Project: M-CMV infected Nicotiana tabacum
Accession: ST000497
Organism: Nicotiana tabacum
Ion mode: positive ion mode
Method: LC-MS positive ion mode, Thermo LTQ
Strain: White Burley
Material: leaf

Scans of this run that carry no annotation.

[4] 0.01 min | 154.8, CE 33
93.0:0.01
95.0:0.04
97.1:0.02
98.9:0.02
108.2:0.04
109.0:0.15
110.0:0.10
111.0:0.02
113.0:0.02
118.8:0.02
121.9:0.04
122.8:0.03
126.0:0.05
126.9:0.04
135.9:0.93
136.9:1.00
138.0:0.07
155.0:0.06

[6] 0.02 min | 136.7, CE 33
118.1:0.05
118.9:1.00
136.9:0.04

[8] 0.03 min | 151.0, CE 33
89.0:0.02
103.9:0.01
104.9:0.01
106.9:0.02
109.0:0.02
117.8:0.02
122.0:0.06
123.0:0.43
124.1:0.05
131.8:0.23
132.9:1.00
134.0:0.02
151.0:0.19

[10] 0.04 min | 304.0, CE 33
110.9:0.03
199.0:0.21
286.3:0.19
287.0:1.00

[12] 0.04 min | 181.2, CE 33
132.1:0.05
133.0:0.65
134.1:1.00
135.1:0.32
136.1:0.03
148.9:0.03
151.9:0.02
153.1:0.02
161.0:0.02
161.9:0.06
163.0:0.32
164.0:0.06
181.2:0.01

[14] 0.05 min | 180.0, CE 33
104.9:0.01
121.1:0.01
122.8:0.05
132.1:0.11
133.0:0.68
134.0:0.61
135.1:0.14
137.1:0.02
145.0:0.02
146.8:0.11
150.0:0.01
151.0:0.05
152.0:0.03
153.0:0.01
160.9:0.19
162.0:0.25
162.9:1.00
180.1:0.03

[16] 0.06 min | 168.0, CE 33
83.9:0.02
84.9:0.02
107.1:0.02
109.0:0.02
111.1:0.01
121.0:0.38
121.9:0.18
123.1:0.07
124.1:0.01
130.1:0.03
131.1:0.03
131.8:0.01
134.8:0.04
136.1:0.02
139.0:0.07
140.0:0.17
141.1:0.01
149.0:0.26
149.9:1.00
151.1:0.44
168.0:0.03

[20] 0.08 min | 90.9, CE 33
61.9:0.01
72.7:0.15
90.9:1.00

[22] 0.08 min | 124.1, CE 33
56.9:0.02
67.8:0.07
78.9:0.02
80.9:0.01
95.0:0.04
105.2:0.01
106.9:1.00
123.9:0.55

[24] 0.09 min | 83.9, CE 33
82.9:0.05
83.9:1.00

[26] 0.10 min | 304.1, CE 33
110.9:0.02
199.1:0.20
286.4:0.33
287.0:1.00

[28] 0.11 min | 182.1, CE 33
104.9:0.02
123.1:0.01
133.0:0.49
134.0:1.00
135.1:0.45
136.0:0.06
148.9:0.02
153.0:0.02
161.0:0.02
162.1:0.03
163.2:0.09
164.0:0.29
165.1:0.04
180.1:0.02
181.7:0.01
